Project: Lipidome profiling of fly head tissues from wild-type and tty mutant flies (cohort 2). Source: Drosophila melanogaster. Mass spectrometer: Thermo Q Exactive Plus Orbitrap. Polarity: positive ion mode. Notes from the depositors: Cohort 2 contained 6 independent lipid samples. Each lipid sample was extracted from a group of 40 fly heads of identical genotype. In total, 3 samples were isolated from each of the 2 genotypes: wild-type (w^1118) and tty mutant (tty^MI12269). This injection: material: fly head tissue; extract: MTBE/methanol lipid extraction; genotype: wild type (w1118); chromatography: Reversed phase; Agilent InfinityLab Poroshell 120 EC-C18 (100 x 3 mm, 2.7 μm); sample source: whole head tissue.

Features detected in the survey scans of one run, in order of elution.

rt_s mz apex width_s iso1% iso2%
995 832.775 4.5e5 12 56 -
995 796.737 4.4e5 4 - -
995 655.542 3.9e5 11 63 -
995 858.750 3.5e5 10 24 -
995 506.420 3.4e5 275 - -
995 895.851 3.2e5 10 - -
995 633.560 3.0e5 10 64 -
995 450.333 2.3e5 9 - -
995 551.503 2.2e5 9 - -
995 938.745 2.1e5 13 - -
995 951.653 1.5e5 13 - -
995 880.793 1.3e5 7 - -
996 458.420 4.0e5 120 - -
997 937.888 3.7e5 10 - -
997 937.744 3.0e5 13 - -
997 833.758 1.3e5 6 - -
998 377.320 9.4e5 15 - -
998 664.602 4.1e5 18 59 -
998 858.788 1.7e5 11 - -
999 949.646 7.6e5 16 53 -
999 577.518 7.1e5 13 47 10
999 872.716 2.8e5 12 - -
999 510.400 1.4e5 16 - -
999 942.766 1.3e5 9 - -
1000 681.557 1.6e5 9 - -
1001 854.797 5.6e5 11 21 -
1001 378.323 2.9e5 14 - -
1001 963.903 2.1e5 9 - -
1003 962.901 9.4e5 11 - -
1003 676.602 8.5e5 13 61 -
1003 603.534 1.9e5 4 - -
1003 438.378 1.3e5 22 - -
1003 964.762 1.6e5 13 - -
1003 534.451 1.5e5 186 - -
1004 883.761 9.9e5 14 - -
1004 635.575 4.7e5 12 48 -
1004 986.909 2.2e5 13 - -
1005 867.809 3.7e5 11 19 -
1005 973.897 3.4e5 13 - -
1005 653.605 2.9e5 13 - -
1005 963.757 2.7e5 14 - -
1005 647.575 1.4e5 17 - -
1005 941.763 1.3e5 11 - -
1005 365.236 1.2e5 8 - -
1006 897.729 4.9e5 14 62 24
1006 839.788 3.6e5 13 36 -
1006 397.382 3.1e5 13 - -
1006 906.810 1.2e5 5 - -
1006 430.258 7.5e5 153 - -
1006 907.771 5.6e5 12 - -
1006 972.894 5.2e5 11 - -
1006 914.816 2.5e5 13 69 -
1006 893.755 2.4e5 11 - -
1006 383.357 2.1e5 11 - -
1006 642.478 1.5e5 100 - -
1006 533.884 1.5e5 29 - -
1006 987.912 1.5e5 11 - -
1008 908.774 3.6e5 14 - -
1008 775.753 2.9e5 12 55 -
1008 365.320 1.6e5 12 39 -
1008 652.602 5.7e5 15 - -
1008 657.557 4.5e5 13 58 -
1009 869.756 8.4e5 12 57 -
1009 563.539 1.6e5 10 - -
1010 809.778 7.7e5 11 32 -
1010 792.780 1.4e5 19 - -
1010 537.524 1.2e5 12 - -
1010 798.666 1.2e5 17 - -
1011 771.647 2.0e5 32 59 -
1011 895.771 4.7e5 12 62 -
1011 813.730 2.7e5 9 51 22
1011 800.681 2.3e5 27 - -
1011 928.832 1.6e5 16 61 -
1011 871.762 1.5e5 12 - -
1011 851.710 1.5e5 22 - -
1011 894.759 1.4e5 14 - -
1011 879.854 1.2e5 8 - -
1013 396.370 1.3e5 12 - -
1014 839.745 4.5e5 9 67 19
1014 799.678 4.3e5 27 - -
1014 825.694 3.6e5 29 62 -
1014 904.866 2.3e5 10 - -
1014 918.882 1.5e5 10 57 -
1014 862.813 2.0e5 10 - -
1015 395.367 3.5e5 12 - -
1015 797.662 1.8e5 30 - -
1015 694.649 2.4e5 10 - -
1015 866.764 1.8e5 12 - -
1015 905.870 1.6e5 10 - -
1015 753.576 1.2e5 6 52 -
1016 916.832 6.8e5 18 - -
1016 854.808 2.4e5 10 - -
1017 861.809 7.4e5 11 - -
1017 685.579 3.0e5 8 - -
1017 687.546 1.3e5 8 - -
1018 885.778 4.0e5 11 - -
1018 865.761 3.1e5 12 - -
1018 978.681 2.7e5 13 - -
1018 663.597 1.9e5 8 - -
1018 908.854 1.6e5 11 - -
